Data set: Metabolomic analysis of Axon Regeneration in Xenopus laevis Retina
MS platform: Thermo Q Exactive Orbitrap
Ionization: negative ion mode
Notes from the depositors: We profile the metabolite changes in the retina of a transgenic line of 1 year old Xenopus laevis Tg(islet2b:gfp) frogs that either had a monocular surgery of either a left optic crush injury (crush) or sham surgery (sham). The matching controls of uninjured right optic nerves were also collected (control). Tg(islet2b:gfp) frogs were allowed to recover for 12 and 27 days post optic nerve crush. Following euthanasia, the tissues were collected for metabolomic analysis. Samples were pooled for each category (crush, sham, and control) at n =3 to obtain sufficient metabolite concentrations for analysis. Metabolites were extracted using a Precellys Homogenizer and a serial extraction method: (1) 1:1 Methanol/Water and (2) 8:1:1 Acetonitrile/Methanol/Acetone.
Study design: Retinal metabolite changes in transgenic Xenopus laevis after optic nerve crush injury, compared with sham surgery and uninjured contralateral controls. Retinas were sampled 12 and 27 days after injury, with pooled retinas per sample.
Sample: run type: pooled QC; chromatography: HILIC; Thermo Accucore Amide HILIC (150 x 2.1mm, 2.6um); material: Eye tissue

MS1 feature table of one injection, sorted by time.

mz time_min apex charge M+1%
204.9438 12.11 1.4e4 - -
174.9555 12.11 1.3e4 - -
172.8673 12.11 1.3e4 - -
180.8991 12.11 1.3e4 - -
184.8860 12.11 8.2e3 - -
136.8610 12.11 7.1e3 - -
188.9713 12.11 6.5e3 - -
155.8734 12.11 6.1e3 - -
148.0065 12.11 5.5e3 - -
126.8801 12.11 5.1e3 - -
186.8831 12.11 5.0e3 - -
146.9378 12.11 4.5e3 - -
258.9162 12.11 4.4e3 - -
218.9596 12.11 4.3e3 - -
182.8962 12.11 3.8e3 - -
191.8546 12.11 3.6e3 - -
242.9436 12.11 3.1e3 - -
150.9408 12.11 3.1e3 - -
119.9459 12.11 3.1e3 - -
159.8780 12.11 2.9e3 - -
185.8652 12.11 2.6e3 - -
248.8872 12.11 2.5e3 - -
298.0967 12.11 2.1e3 - -
174.8643 12.11 2.1e3 - -
206.9442 12.11 2.0e3 - -
196.9120 12.11 1.9e3 - -
188.9327 12.11 1.6e3 - -
256.9595 12.11 1.6e3 - -
161.8750 12.11 1.5e3 - -
124.0064 12.11 1.5e3 - -
168.8748 12.11 1.4e3 - -
231.9316 12.11 1.4e3 - -
183.8478 12.11 1.2e3 - -
238.8583 12.11 1.2e3 - -
250.8844 12.11 1.1e3 - -
159.8687 12.11 1.1e3 - -
150.9246 12.11 1.0e3 - -
178.9037 12.11 7.8e2 - -
215.1381 12.11 7.3e2 - -
194.9239 12.11 7.2e2 - -
326.9039 12.11 6.9e2 - -
203.8441 12.11 6.7e2 - -
162.8171 12.11 6.0e2 - -
169.8330 12.11 4.8e2 - -
180.9725 12.14 1.3e4 - -
128.9586 12.14 1.1e4 - -
127.0003 12.14 7.9e3 - -
119.0339 12.14 6.3e3 - -
248.9606 12.14 5.2e3 - -
107.9927 12.14 4.7e3 - -
92.9268 12.14 4.1e3 - -
89.0232 12.14 3.1e3 - -
272.9319 12.14 2.0e3 - -
196.9466 12.14 1.7e3 - -
75.0075 12.14 1.3e3 - -
87.7183 12.14 9.2e2 - -
789.4688 12.14 9.1e2 - -
249.0994 12.14 8.2e2 - -
208.9307 12.14 7.4e2 - -
215.8682 12.14 6.2e2 - -
93.0067 12.17 7.2e3 - -
94.9893 12.17 3.9e3 - -
94.9239 12.17 2.8e3 - -
91.0051 12.17 1.9e3 - -
130.9557 12.17 1.8e3 - -
106.0216 12.17 1.7e3 - -
90.9934 12.17 1.4e3 - -
262.9032 12.17 1.2e3 - -
87.7158 12.17 8.8e2 - -
96.9589 12.17 8.1e2 - -
90.9950 12.17 8.0e2 - -
90.9975 12.17 3.9e2 - -
200.1190 12.20 4.1e3 - -
138.8592 12.20 2.5e3 - -
157.8717 12.20 2.3e3 - -
172.0913 12.20 1.5e3 - -
185.8449 12.20 1.0e3 - -
224.8034 12.20 8.6e2 - -
236.0807 12.20 7.6e2 - -
182.8995 12.20 7.6e2 - -
191.9310 12.20 6.4e2 - -
144.9909 12.23 1.9e3 - -
178.9766 12.23 9.7e2 - -
362.9702 12.23 7.6e2 - -
82.9707 12.25 1.9e4 - -
107.9927 12.25 7.9e3 - -
166.8325 12.25 7.5e3 - -
212.9789 12.25 5.2e3 - -
244.9855 12.25 4.4e3 - -
128.9320 12.25 1.4e3 - -
249.9419 12.25 1.3e3 - -
181.8993 12.25 1.0e3 - -
209.0615 12.25 7.9e2 - -
217.9627 12.25 7.3e2 - -
71.0126 12.25 4.3e2 - -
135.9701 12.30 3.8e3 - -
105.0182 12.38 8.5e3 - -
188.8970 12.38 5.3e3 - -
383.1577 12.38 2.2e3 - -
182.0220 12.38 2.2e3 - -
270.0655 12.38 2.0e3 - -
391.1894 12.38 1.2e3 - -
230.0072 12.38 1.2e3 - -
168.9119 12.38 1.2e3 - -
87.7231 12.38 1.0e3 - -
241.7580 12.38 9.1e2 - -
136.8622 12.41 2.4e4 - -
201.8017 12.41 2.3e4 - -
166.8325 12.41 1.6e4 - -
180.9725 12.41 1.4e4 - -
257.8194 12.41 1.4e4 - -
127.0003 12.41 1.3e4 - -
286.0813 12.41 1.2e4 1 12
255.8222 12.41 1.2e4 - -
193.8151 12.41 1.2e4 - -
163.8388 12.41 1.1e4 - -
221.8522 12.41 9.7e3 - -
257.0530 12.41 8.2e3 - -
136.8610 12.41 7.9e3 - -
219.8551 12.41 7.7e3 - -
248.9606 12.41 7.6e3 - -
186.1031 12.41 6.7e3 - -
155.8733 12.41 6.5e3 - -
135.9701 12.41 6.0e3 - -
194.9882 12.41 5.1e3 - -
186.8830 12.41 4.6e3 - -
219.0967 12.41 4.4e3 - -
194.9148 12.41 4.1e3 - -
159.8444 12.41 3.9e3 - -
206.0125 12.41 2.2e3 - -
126.9349 12.41 2.1e3 - -
166.9148 12.41 2.1e3 - -
272.9320 12.41 2.0e3 - -
441.6814 12.41 1.7e3 - -
177.8441 12.41 1.4e3 - -
277.1308 12.41 1.4e3 - -
157.8623 12.41 1.3e3 - -
116.9275 12.41 1.3e3 - -
345.1836 12.41 1.2e3 - -
142.8958 12.41 1.1e3 - -
294.9825 12.43 1.2e3 - -
87.7212 12.43 7.8e2 - -
82.9707 12.46 1.9e4 - -
170.8702 12.46 1.5e4 - -
160.8429 12.46 1.4e4 - -
172.8672 12.46 9.5e3 - -
102.9557 12.46 9.3e3 - -
180.8991 12.46 8.7e3 - -
158.9903 12.46 8.2e3 - -
174.9555 12.46 8.0e3 - -
94.9893 12.46 6.2e3 - -
92.9268 12.46 4.7e3 - -
104.9527 12.46 3.3e3 - -
258.9161 12.46 3.0e3 - -
89.0232 12.46 2.9e3 - -
94.9239 12.46 2.7e3 - -
106.0216 12.46 2.3e3 - -
88.0028 12.46 1.6e3 - -
168.9887 12.46 8.8e2 - -
96.9589 12.49 1.1e3 - -
87.7211 12.49 9.5e2 - -
75.0075 12.49 7.8e2 - -
207.9183 12.49 6.1e2 - -
180.9725 12.58 1.9e4 - -
127.0003 12.58 1.3e4 - -
188.8970 12.58 5.5e3 - -
200.1189 12.58 5.2e3 - -
184.8862 12.58 5.1e3 - -
259.0501 12.58 2.6e3 - -
156.0558 12.58 2.0e3 - -
150.9408 12.58 1.9e3 - -
114.9888 12.58 1.8e3 - -
178.9037 12.58 7.5e2 - -
92.0058 12.60 2.2e4 - -
128.9586 12.60 1.3e4 - -
102.9557 12.60 1.3e4 - -
190.9280 12.60 1.2e4 - -
119.0339 12.60 8.5e3 - -
93.0067 12.60 7.9e3 - -
92.9268 12.60 6.3e3 - -
94.9894 12.60 4.4e3 - -
160.8460 12.60 1.9e3 - -
263.1153 12.60 1.0e3 - -
257.0468 12.60 8.9e2 - -
286.9476 12.60 6.9e2 - -
991.7528 12.60 6.6e2 - -
194.9149 12.66 4.9e3 - -
789.4958 12.66 9.7e2 - -
87.7217 12.66 9.4e2 - -
170.8702 12.68 2.0e4 - -
166.8325 12.68 1.9e4 - -
258.0468 12.68 1.8e4 - -
163.8388 12.68 1.4e4 - -
204.9438 12.68 1.3e4 - -
172.8673 12.68 1.3e4 - -
180.8992 12.68 1.1e4 - -
136.8611 12.68 1.0e4 - -
189.9311 12.68 6.7e3 - -
174.9555 12.68 6.1e3 - -
155.8734 12.68 6.1e3 - -
123.9011 12.68 5.0e3 - -
188.9713 12.68 4.5e3 - -
191.8547 12.68 4.5e3 - -
182.8962 12.68 4.3e3 - -
146.9378 12.68 4.2e3 - -
126.8800 12.68 3.4e3 - -
128.8771 12.68 2.9e3 - -
190.8941 12.68 2.8e3 - -
305.9636 12.68 2.2e3 - -
284.0811 12.68 1.8e3 - -
223.7983 12.68 1.6e3 - -
194.9238 12.68 1.4e3 - -
125.8719 12.68 1.4e3 - -
247.8903 12.68 1.0e3 - -
249.9421 12.68 9.7e2 - -
229.8841 12.68 8.9e2 - -
271.9350 12.68 6.5e2 - -
160.8379 12.71 3.8e3 - -
197.8020 12.71 1.9e3 - -
221.8004 12.71 1.4e3 - -
208.9307 12.71 8.8e2 - -
219.8452 12.71 7.6e2 - -
162.8594 12.71 5.1e2 - -
134.8936 12.79 4.6e3 - -
166.9148 12.79 4.1e3 - -
173.0844 12.79 3.3e3 - -
382.1638 12.79 2.5e3 - -
231.0710 12.79 1.9e3 - -
156.0559 12.79 1.9e3 - -
260.1407 12.79 1.1e3 - -
184.0190 12.79 8.2e2 - -
169.9281 12.79 7.8e2 - -
159.8687 12.79 7.6e2 - -
180.9725 12.82 2.1e4 - -
170.8702 12.82 1.9e4 - -
128.9586 12.82 1.6e4 - -
127.0003 12.82 1.5e4 - -
198.8080 12.82 1.4e4 - -
248.9606 12.82 1.2e4 - -
172.8672 12.82 1.2e4 - -
196.8109 12.82 1.1e4 - -
136.8610 12.82 1.0e4 - -
286.0813 12.82 1.0e4 - -
184.8859 12.82 8.9e3 - -
209.8335 12.82 8.2e3 - -
441.6816 12.82 6.4e3 - -
186.1031 12.82 6.3e3 - -
200.1189 12.82 6.3e3 1 10
174.9554 12.82 6.3e3 - -
194.9148 12.82 6.1e3 - -
123.9010 12.82 5.9e3 - -
155.8733 12.82 5.8e3 - -
214.1347 12.82 5.6e3 1 17
194.9882 12.82 5.6e3 - -
135.9700 12.82 5.5e3 - -
148.0065 12.82 5.2e3 - -
203.7987 12.82 5.0e3 - -
129.9748 12.82 5.0e3 - -
316.9482 12.82 4.9e3 - -
179.9022 12.82 4.9e3 - -
262.9765 12.82 4.7e3 - -
162.8346 12.82 4.5e3 - -
219.0966 12.82 4.4e3 - -
170.9436 12.82 4.4e3 - -
177.8442 12.82 4.1e3 - -
140.9118 12.82 4.0e3 - -
211.0648 12.82 4.0e3 - -
124.0064 12.82 4.0e3 - -
191.8546 12.82 4.0e3 - -
113.9878 12.82 3.8e3 - -
330.9640 12.82 3.5e3 - -
264.9347 12.82 3.0e3 - -
179.8413 12.82 3.0e3 - -
182.9880 12.82 2.9e3 - -
142.9089 12.82 2.8e3 - -
125.8993 12.82 2.6e3 - -
162.9021 12.82 2.4e3 - -
159.8780 12.82 2.4e3 - -
167.9311 12.82 2.4e3 - -
157.8718 12.82 2.3e3 - -
421.2273 12.82 2.2e3 - -
238.9317 12.82 2.1e3 - -
68.9944 12.82 2.0e3 - -
332.9223 12.82 1.9e3 - -
384.9359 12.82 1.8e3 - -
238.8582 12.82 1.8e3 - -
152.8828 12.82 1.8e3 - -
150.9407 12.82 1.8e3 - -
174.0940 12.82 1.8e3 - -
398.9513 12.82 1.6e3 - -
307.9611 12.82 1.5e3 - -
239.7604 12.82 1.4e3 - -
157.8703 12.82 1.4e3 - -
168.8748 12.82 1.4e3 - -
199.7997 12.82 1.4e3 - -
161.8750 12.82 1.4e3 - -
120.9268 12.82 1.4e3 - -
246.1249 12.82 1.3e3 - -
185.8862 12.82 1.3e3 - -
116.9714 12.82 1.2e3 - -
241.7579 12.82 1.1e3 - -
240.9287 12.82 1.1e3 - -
245.9474 12.82 1.0e3 - -
114.0164 12.82 1.0e3 - -
220.8141 12.82 1.0e3 - -
186.9177 12.82 9.9e2 - -
225.8464 12.82 9.5e2 - -
218.8171 12.82 9.2e2 - -
176.8167 12.82 8.6e2 - -
278.9504 12.82 7.8e2 - -
252.1089 12.82 7.2e2 - -
87.7225 12.82 7.0e2 - -
208.8374 12.82 5.4e2 - -
190.9280 12.85 1.8e4 - -
102.9557 12.85 1.5e4 - -
204.9437 12.85 1.3e4 - -
180.8991 12.85 1.2e4 - -
119.0339 12.85 7.9e3 - -
189.9311 12.85 7.8e3 - -
169.8733 12.85 5.7e3 - -
203.9468 12.85 5.5e3 - -
94.9893 12.85 4.7e3 - -
107.9927 12.85 4.4e3 - -
171.8703 12.85 3.6e3 - -
206.9442 12.85 3.4e3 - -
185.8652 12.85 3.4e3 - -
105.0175 12.85 3.0e3 - -
89.0232 12.85 2.9e3 - -
181.8992 12.85 2.5e3 - -
192.9284 12.85 2.5e3 - -
231.9316 12.85 2.3e3 - -
174.8643 12.85 2.2e3 - -
193.9180 12.85 2.2e3 - -
220.9600 12.85 1.7e3 - -
196.9120 12.85 1.7e3 - -
178.9424 12.85 1.6e3 - -
164.8385 12.85 1.6e3 - -
217.9627 12.85 1.5e3 - -
158.9778 12.85 1.4e3 - -
208.8265 12.85 1.4e3 - -
237.8614 12.85 1.3e3 - -
182.8995 12.85 1.3e3 - -
162.9117 12.85 1.3e3 - -
789.5128 12.85 1.1e3 - -
195.9151 12.85 1.0e3 - -
145.0498 12.85 1.0e3 - -
141.8672 12.85 1.0e3 - -
263.9578 12.85 9.8e2 - -
87.7237 12.85 8.3e2 - -
221.0528 12.85 8.0e2 - -
91.0010 12.89 6.7e3 - -
206.8398 12.89 5.9e2 - -
92.9268 12.95 1.0e4 - -
94.9239 12.95 7.1e3 - -
91.0040 12.95 4.4e3 - -
91.0047 12.95 2.3e3 - -
166.8328 12.98 1.1e4 - -
196.8109 12.98 7.2e3 - -
173.8675 12.98 6.8e2 - -
166.9149 13.00 4.0e3 - -
168.9119 13.00 2.2e3 - -
87.7204 13.00 8.4e2 - -
87.7161 13.00 5.7e2 - -
87.7208 13.05 9.6e2 - -
141.8672 13.05 8.6e2 - -
219.8443 13.05 8.0e2 - -
993.5885 13.05 7.4e2 - -
134.8936 13.13 5.1e3 - -
188.8969 13.13 4.0e3 - -
190.8940 13.13 3.3e3 - -
242.0017 13.13 9.8e2 - -
105.0181 13.16 2.2e4 - -
116.0028 13.16 3.3e3 - -
413.6502 13.16 3.1e3 - -
116.9275 13.16 3.1e3 - -
166.9148 13.16 2.7e3 - -
150.8858 13.16 2.2e3 - -
117.9999 13.16 2.1e3 - -
280.0704 13.16 1.7e3 - -
156.0559 13.16 1.4e3 - -
121.9430 13.16 1.4e3 - -
72.9418 13.16 1.4e3 - -
172.9406 13.16 1.3e3 - -
473.7071 13.16 1.3e3 - -
172.8705 13.16 1.0e3 - -
168.8314 13.16 8.5e2 - -
87.7251 13.16 7.3e2 - -
262.9031 13.16 6.1e2 - -
228.9027 13.16 6.1e2 - -
118.0036 13.16 5.3e2 - -
136.8621 13.19 2.2e4 - -
180.9725 13.19 1.9e4 - -
161.8416 13.19 1.8e4 - -
259.8165 13.19 1.7e4 - -
441.6817 13.19 1.6e4 - -
439.6846 13.19 1.6e4 - -
128.9586 13.19 1.5e4 - -
166.8325 13.19 1.3e4 - -
127.0003 13.19 1.1e4 - -
443.6787 13.19 1.1e4 - -
